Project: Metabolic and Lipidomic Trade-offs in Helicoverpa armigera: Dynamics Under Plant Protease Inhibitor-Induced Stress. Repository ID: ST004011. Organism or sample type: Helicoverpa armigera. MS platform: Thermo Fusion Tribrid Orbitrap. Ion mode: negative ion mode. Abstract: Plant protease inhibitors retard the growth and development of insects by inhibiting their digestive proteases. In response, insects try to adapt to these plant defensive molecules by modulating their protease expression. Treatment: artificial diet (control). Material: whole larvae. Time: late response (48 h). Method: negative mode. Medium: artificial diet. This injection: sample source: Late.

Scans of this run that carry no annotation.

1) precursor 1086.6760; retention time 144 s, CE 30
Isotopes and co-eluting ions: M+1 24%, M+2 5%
84.103 (10), 86.866 (11), 132.043 (11), 195.838 (14), 279.233 (92), 280.236 (100), 281.239 (45), 348.132 (13), 395.784 (12), 504.310 (26), 505.315 (38), 506.317 (39), 540.708 (15), 686.658 (14), 769.669 (13)

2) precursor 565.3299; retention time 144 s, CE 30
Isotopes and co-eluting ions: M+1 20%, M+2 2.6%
224.069 (1), 242.080 (3), 243.084 (1), 279.234 (54), 280.236 (100), 505.314 (12)

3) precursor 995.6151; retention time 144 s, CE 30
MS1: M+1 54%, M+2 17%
214.049 (3), 279.233 (100), 476.278 (17)

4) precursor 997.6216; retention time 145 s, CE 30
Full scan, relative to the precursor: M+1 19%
149.085 (1), 152.995 (5), 188.235 (1), 196.037 (1), 214.048 (3), 279.233 (100), 280.236 (77), 281.239 (25), 433.236 (1), 444.357 (1), 462.989 (1), 476.278 (9), 477.282 (15), 478.291 (18)

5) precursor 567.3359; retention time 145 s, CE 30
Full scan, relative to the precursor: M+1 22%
100.933 (4), 152.995 (1), 158.975 (2), 224.069 (2), 242.080 (2), 244.084 (2), 279.233 (47), 280.236 (100), 281.239 (63), 282.242 (49), 486.288 (2), 505.314 (3), 506.316 (3), 507.318 (17)

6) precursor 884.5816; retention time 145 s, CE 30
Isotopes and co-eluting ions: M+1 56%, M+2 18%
196.038 (2), 214.048 (3), 279.233 (100), 297.243 (1), 407.290 (3), 476.278 (14)

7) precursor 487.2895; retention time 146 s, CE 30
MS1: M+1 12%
173.483 (2), 173.493 (2), 279.233 (1), 487.289 (100)

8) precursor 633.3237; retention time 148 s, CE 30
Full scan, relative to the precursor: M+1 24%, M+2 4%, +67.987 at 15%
99.007 (2), 112.985 (100), 113.989 (8), 135.043 (2), 137.979 (2), 150.874 (2), 240.281 (2), 279.233 (8), 280.236 (5), 485.283 (3), 505.312 (3)

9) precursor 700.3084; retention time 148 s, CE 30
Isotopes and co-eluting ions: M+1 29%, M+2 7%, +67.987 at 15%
97.861 (3), 105.876 (3), 112.985 (100), 154.143 (4), 175.828 (3), 222.034 (3), 279.233 (6), 373.134 (3), 407.039 (3), 407.119 (4), 465.755 (3), 485.276 (4), 621.864 (3)

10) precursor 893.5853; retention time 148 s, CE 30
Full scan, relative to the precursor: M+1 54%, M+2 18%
194.157 (1), 228.061 (1), 384.675 (1), 405.500 (1), 407.736 (1), 485.282 (100), 537.274 (2), 564.951 (1), 675.207 (2), 710.686 (1), 836.571 (2)

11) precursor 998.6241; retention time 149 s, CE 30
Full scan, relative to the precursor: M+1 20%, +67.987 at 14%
166.799 (7), 197.791 (7), 279.233 (88), 280.236 (100), 281.239 (33), 282.243 (11), 406.970 (8), 476.277 (13), 477.279 (9), 478.290 (20), 479.295 (25), 758.420 (8)

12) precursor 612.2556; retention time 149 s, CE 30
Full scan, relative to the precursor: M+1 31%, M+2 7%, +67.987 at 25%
196.038 (3), 202.166 (1), 214.048 (2), 226.780 (2), 236.907 (2), 279.233 (100), 280.235 (2), 283.003 (2), 345.949 (2), 435.379 (2), 476.279 (41), 485.285 (3), 486.287 (7)

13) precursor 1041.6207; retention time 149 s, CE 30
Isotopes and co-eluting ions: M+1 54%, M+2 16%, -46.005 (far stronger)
91.917 (5), 152.996 (100), 229.829 (5), 238.171 (4), 423.107 (6), 428.722 (4), 435.252 (62), 522.284 (8), 543.021 (5), 595.178 (5), 613.895 (6), 767.964 (5)

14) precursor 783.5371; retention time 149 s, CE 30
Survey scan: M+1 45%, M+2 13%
89.929 (2), 94.894 (2), 140.149 (2), 146.905 (2), 174.199 (2), 196.186 (2), 207.952 (2), 279.982 (2), 315.729 (2), 405.176 (2), 405.327 (2), 413.327 (2), 485.224 (2), 485.283 (100), 711.777 (2), 727.766 (2)

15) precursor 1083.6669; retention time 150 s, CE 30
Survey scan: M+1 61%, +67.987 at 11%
224.069 (3), 242.080 (3), 279.233 (100), 504.310 (72), 504.353 (1)

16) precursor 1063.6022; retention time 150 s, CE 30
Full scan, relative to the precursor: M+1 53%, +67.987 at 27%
82.067 (2), 115.024 (2), 196.037 (3), 279.233 (100), 318.710 (2), 379.085 (2), 407.291 (2), 476.278 (74), 544.264 (5), 901.712 (2)

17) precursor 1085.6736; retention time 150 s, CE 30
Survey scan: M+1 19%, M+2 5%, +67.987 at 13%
149.163 (4), 149.187 (4), 197.858 (4), 204.767 (4), 213.257 (5), 224.069 (7), 227.893 (4), 279.233 (100), 280.237 (64), 281.240 (20), 317.382 (4), 407.787 (5), 407.817 (6), 485.287 (4), 504.310 (43), 505.313 (52), 506.317 (33), 513.857 (4), 721.306 (5), 749.268 (5)

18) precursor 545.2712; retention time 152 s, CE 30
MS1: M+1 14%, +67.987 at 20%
140.011 (1), 152.995 (2), 160.060 (1), 163.076 (1), 196.038 (6), 197.042 (1), 214.048 (2), 232.763 (1), 244.985 (1), 279.233 (33), 280.236 (100), 477.282 (22)

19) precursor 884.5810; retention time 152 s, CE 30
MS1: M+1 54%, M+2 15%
140.012 (1), 196.038 (5), 214.049 (2), 279.233 (100), 297.243 (2), 407.292 (3), 476.278 (22)

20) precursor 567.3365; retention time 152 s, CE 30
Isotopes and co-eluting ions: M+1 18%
100.933 (5), 152.996 (2), 158.975 (3), 224.070 (4), 225.072 (3), 226.074 (4), 244.083 (2), 279.233 (44), 280.236 (100), 281.239 (57), 282.242 (49), 472.861 (1), 486.287 (5), 505.314 (4), 506.316 (5), 507.318 (33), 543.309 (1)

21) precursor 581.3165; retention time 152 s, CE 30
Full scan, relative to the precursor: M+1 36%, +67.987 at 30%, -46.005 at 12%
91.937 (2), 146.194 (2), 176.855 (2), 177.196 (2), 374.449 (2), 406.360 (2), 477.214 (2), 485.283 (100)

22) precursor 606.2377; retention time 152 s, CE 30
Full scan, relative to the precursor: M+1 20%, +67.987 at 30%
103.009 (5), 120.850 (6), 164.927 (8), 175.045 (6), 196.037 (21), 223.964 (14), 229.252 (6), 235.170 (9), 279.233 (15), 279.990 (12), 298.001 (40), 309.668 (6), 314.117 (6), 345.252 (6), 349.222 (6), 399.162 (31), 407.825 (6), 432.026 (6), 514.227 (9), 560.230 (100), 585.075 (6)

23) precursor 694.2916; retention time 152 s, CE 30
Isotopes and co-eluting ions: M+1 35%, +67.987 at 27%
146.961 (45), 174.956 (100), 192.938 (4), 245.167 (4), 401.952 (4), 485.281 (8), 571.665 (4)

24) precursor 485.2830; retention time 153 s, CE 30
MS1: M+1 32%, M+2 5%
485.201 (1), 485.217 (1), 485.283 (100), 485.366 (1)

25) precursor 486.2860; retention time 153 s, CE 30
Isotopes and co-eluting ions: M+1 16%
486.203 (1), 486.286 (100), 486.352 (1), 486.369 (1)

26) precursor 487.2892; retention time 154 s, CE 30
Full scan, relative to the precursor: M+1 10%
173.483 (1), 173.492 (2), 279.233 (1), 487.289 (100)

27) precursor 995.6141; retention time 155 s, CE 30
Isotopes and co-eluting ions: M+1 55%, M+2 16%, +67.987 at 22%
196.038 (5), 214.049 (2), 279.233 (100), 476.278 (32)

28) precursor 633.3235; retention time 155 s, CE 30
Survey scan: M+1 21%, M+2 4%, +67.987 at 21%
77.901 (2), 87.003 (3), 97.052 (3), 112.985 (100), 113.989 (10), 279.234 (4), 280.237 (3), 322.188 (2), 379.420 (3), 404.696 (2), 485.280 (4), 486.278 (3)

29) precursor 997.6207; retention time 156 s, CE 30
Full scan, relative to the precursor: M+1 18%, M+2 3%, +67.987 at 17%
84.906 (3), 115.940 (3), 181.079 (4), 196.038 (8), 205.863 (3), 240.747 (3), 251.176 (3), 279.233 (100), 280.237 (89), 281.239 (28), 406.425 (5), 406.457 (4), 476.279 (24), 477.281 (31), 478.288 (20), 569.519 (4), 896.745 (5), 905.921 (4)

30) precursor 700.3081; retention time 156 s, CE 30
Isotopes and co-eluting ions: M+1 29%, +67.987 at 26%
93.049 (2), 112.985 (100), 180.973 (2), 279.233 (4), 279.746 (2), 283.282 (3), 406.462 (2), 643.282 (2)

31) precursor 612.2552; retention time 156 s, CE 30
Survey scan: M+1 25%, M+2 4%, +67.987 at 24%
112.985 (2), 114.100 (2), 152.996 (2), 189.909 (1), 196.038 (7), 279.233 (100), 280.236 (2), 446.962 (1), 476.278 (57), 486.285 (6), 544.265 (4)

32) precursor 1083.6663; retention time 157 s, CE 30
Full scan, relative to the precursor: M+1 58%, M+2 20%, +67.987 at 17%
215.054 (1), 215.920 (1), 224.069 (4), 242.080 (2), 279.233 (100), 351.337 (1), 405.454 (2), 504.267 (2), 504.310 (76), 506.007 (1), 538.646 (1), 699.913 (2), 714.288 (1), 750.978 (1), 861.777 (2), 902.233 (2), 946.241 (1), 1062.430 (2)

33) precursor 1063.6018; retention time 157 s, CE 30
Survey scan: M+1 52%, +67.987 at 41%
85.997 (3), 126.922 (3), 196.038 (4), 279.233 (100), 426.935 (3), 476.278 (89), 544.267 (5), 641.428 (3)

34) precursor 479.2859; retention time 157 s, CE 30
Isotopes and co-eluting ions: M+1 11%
78.959 (6), 86.986 (2), 94.895 (2), 98.922 (2), 140.011 (2), 152.996 (15), 171.007 (15), 196.038 (3), 198.042 (4), 216.052 (3), 218.269 (2), 279.233 (29), 280.236 (100), 281.239 (54), 282.242 (77), 374.966 (2), 405.259 (5)

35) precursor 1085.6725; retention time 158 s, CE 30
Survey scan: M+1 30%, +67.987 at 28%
84.066 (12), 108.091 (14), 123.843 (12), 140.850 (11), 153.909 (12), 279.233 (100), 280.236 (65), 281.238 (16), 504.310 (50), 505.313 (48), 506.316 (26), 857.424 (15)

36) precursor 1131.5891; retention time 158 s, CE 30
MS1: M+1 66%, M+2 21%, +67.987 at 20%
78.879 (8), 94.079 (7), 97.955 (7), 110.066 (8), 171.887 (10), 209.012 (8), 232.184 (7), 264.306 (8), 279.233 (100), 354.759 (8), 405.920 (10), 476.278 (97), 547.641 (11), 643.691 (8)

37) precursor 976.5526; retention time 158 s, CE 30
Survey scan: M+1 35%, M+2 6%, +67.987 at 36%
154.070 (8), 176.981 (8), 185.219 (7), 279.233 (100), 280.237 (45), 322.309 (10), 416.807 (8), 476.279 (19), 477.282 (25), 514.601 (9), 549.105 (9), 550.097 (10), 709.067 (10), 836.377 (9)

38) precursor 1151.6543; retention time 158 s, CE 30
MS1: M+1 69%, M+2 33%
91.064 (12), 112.986 (100), 148.813 (32), 148.823 (36), 148.831 (70), 148.842 (36), 148.850 (32), 148.859 (22), 148.867 (18), 205.214 (19), 209.019 (14), 217.127 (13), 220.767 (13), 254.001 (13), 279.233 (31), 742.564 (14)

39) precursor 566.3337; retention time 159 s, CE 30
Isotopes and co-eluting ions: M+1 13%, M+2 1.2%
152.996 (1), 168.043 (1), 224.069 (7), 225.073 (4), 226.073 (2), 242.080 (3), 243.083 (2), 244.084 (2), 279.233 (90), 280.236 (97), 281.239 (100), 485.283 (5), 504.309 (3), 505.313 (4), 506.315 (41)

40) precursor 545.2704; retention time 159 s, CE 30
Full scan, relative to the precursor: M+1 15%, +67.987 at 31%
112.014 (1), 130.045 (1), 152.995 (4), 163.076 (3), 175.113 (1), 196.038 (6), 197.041 (1), 214.048 (2), 275.080 (1), 279.233 (37), 280.236 (100), 340.104 (1), 385.850 (1), 445.168 (1), 476.280 (1), 477.282 (19), 523.437 (1), 545.270 (1)

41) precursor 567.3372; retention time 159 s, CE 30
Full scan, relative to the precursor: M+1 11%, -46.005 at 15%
80.971 (2), 100.933 (3), 131.825 (2), 158.975 (3), 171.215 (3), 226.074 (4), 251.755 (3), 273.998 (3), 279.233 (42), 280.236 (100), 281.239 (56), 282.242 (46), 481.744 (3), 486.286 (8), 505.314 (5), 506.317 (4), 507.318 (25), 535.966 (3)

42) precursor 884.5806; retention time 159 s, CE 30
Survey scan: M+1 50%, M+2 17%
140.037 (3), 279.233 (100), 297.244 (17), 365.231 (6), 391.996 (4), 418.152 (4), 476.279 (25), 728.519 (4)

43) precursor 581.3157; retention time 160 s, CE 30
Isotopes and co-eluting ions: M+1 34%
84.954 (2), 159.898 (2), 189.168 (2), 258.168 (2), 406.232 (2), 406.269 (2), 474.272 (2), 474.794 (2), 485.282 (100), 562.928 (2), 575.198 (2)

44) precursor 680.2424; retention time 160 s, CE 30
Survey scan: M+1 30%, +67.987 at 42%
103.105 (3), 112.985 (8), 124.015 (4), 131.058 (4), 148.814 (7), 148.823 (11), 148.831 (17), 148.840 (10), 148.848 (8), 148.858 (5), 148.865 (4), 196.037 (9), 239.151 (3), 278.174 (3), 279.233 (100), 290.268 (3), 356.161 (3), 476.278 (69), 544.267 (11), 559.682 (4)

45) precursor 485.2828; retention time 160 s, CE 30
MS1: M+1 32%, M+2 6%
485.200 (1), 485.217 (1), 485.283 (100), 485.366 (1)

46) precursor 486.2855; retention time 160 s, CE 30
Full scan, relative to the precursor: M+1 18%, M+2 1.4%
486.203 (1), 486.286 (100), 486.369 (1)

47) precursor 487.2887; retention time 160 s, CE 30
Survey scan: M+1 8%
193.771 (1), 229.095 (1), 230.152 (1), 337.817 (1), 409.954 (1), 451.914 (1), 487.289 (100)

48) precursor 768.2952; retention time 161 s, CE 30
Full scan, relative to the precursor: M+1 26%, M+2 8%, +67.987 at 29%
103.096 (5), 112.985 (100), 123.928 (4), 180.973 (9), 181.866 (4), 226.021 (5), 399.834 (5), 459.972 (4), 608.990 (5), 638.491 (4)

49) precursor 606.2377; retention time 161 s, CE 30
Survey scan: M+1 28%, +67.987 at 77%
105.049 (9), 126.056 (10), 126.126 (11), 151.872 (11), 152.996 (10), 159.029 (11), 164.927 (20), 196.038 (39), 223.963 (10), 276.125 (9), 279.233 (12), 279.991 (20), 292.757 (9), 295.985 (13), 298.001 (45), 399.162 (23), 486.285 (13), 514.226 (16), 560.230 (100)

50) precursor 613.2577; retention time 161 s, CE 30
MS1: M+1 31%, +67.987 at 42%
98.057 (6), 148.808 (8), 148.817 (11), 148.824 (15), 148.833 (32), 148.842 (17), 148.849 (13), 148.858 (9), 148.873 (6), 196.038 (5), 235.246 (5), 279.233 (57), 280.236 (100), 417.034 (7), 477.281 (54), 485.285 (8), 505.654 (6), 545.270 (9), 565.523 (5)

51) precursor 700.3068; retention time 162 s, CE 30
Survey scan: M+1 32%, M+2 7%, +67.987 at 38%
112.985 (100), 196.935 (2), 201.092 (2), 226.091 (2), 279.232 (3), 387.686 (2), 565.892 (2), 622.327 (2)

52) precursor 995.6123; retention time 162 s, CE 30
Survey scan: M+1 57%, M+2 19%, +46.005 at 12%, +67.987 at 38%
158.852 (1), 171.814 (1), 196.037 (6), 214.049 (2), 279.233 (100), 324.267 (1), 356.375 (1), 398.077 (1), 407.291 (1), 452.518 (1), 476.278 (24), 526.837 (1), 564.152 (1), 596.804 (1), 742.618 (1)

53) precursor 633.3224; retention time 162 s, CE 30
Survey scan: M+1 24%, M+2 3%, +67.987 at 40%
110.048 (4), 112.985 (100), 113.989 (5), 177.183 (3), 205.127 (3), 242.901 (3), 277.278 (4), 409.347 (4), 485.282 (9), 558.220 (3)

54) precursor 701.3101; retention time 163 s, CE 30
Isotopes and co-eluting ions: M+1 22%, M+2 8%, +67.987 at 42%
112.985 (100), 113.988 (7), 310.670 (6), 455.764 (7), 559.869 (7), 632.379 (7)

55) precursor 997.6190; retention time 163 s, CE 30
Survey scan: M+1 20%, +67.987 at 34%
86.005 (13), 126.055 (14), 151.848 (13), 153.066 (14), 227.266 (14), 250.221 (13), 279.233 (100), 280.236 (68), 281.239 (29), 312.718 (16), 344.079 (14), 345.686 (14), 349.205 (15), 367.235 (15), 395.836 (15), 403.324 (16), 476.277 (33), 477.282 (25), 682.010 (16), 936.817 (17)

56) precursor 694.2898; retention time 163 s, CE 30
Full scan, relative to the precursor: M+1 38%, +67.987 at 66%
136.082 (7), 146.961 (27), 148.959 (6), 174.956 (100), 290.056 (7), 300.771 (7), 406.928 (6), 412.188 (7), 583.602 (6)

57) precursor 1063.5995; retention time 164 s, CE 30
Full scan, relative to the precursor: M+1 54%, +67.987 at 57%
131.024 (6), 145.824 (6), 268.760 (6), 279.233 (100), 368.082 (7), 407.267 (7), 407.300 (9), 476.278 (75), 479.564 (8), 492.130 (7), 502.912 (7), 544.267 (10), 564.714 (8), 587.661 (8), 701.144 (8), 919.988 (7)

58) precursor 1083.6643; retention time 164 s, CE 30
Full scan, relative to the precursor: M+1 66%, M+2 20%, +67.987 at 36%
81.111 (6), 97.101 (7), 139.990 (6), 195.162 (6), 205.007 (6), 242.850 (5), 279.233 (100), 407.820 (10), 504.309 (63), 542.283 (7)

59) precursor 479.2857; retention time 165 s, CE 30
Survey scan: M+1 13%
78.959 (11), 119.918 (5), 150.924 (5), 152.884 (6), 152.996 (17), 158.081 (6), 171.006 (17), 181.784 (5), 279.233 (28), 280.236 (100), 281.239 (49), 282.241 (57), 313.169 (5)

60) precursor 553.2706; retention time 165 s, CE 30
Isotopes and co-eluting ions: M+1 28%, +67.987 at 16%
138.146 (3), 209.946 (2), 209.958 (2), 267.232 (13), 268.236 (27), 368.884 (2), 374.067 (2), 429.845 (3), 485.282 (100), 496.950 (3), 509.779 (2), 528.379 (3), 547.865 (2)
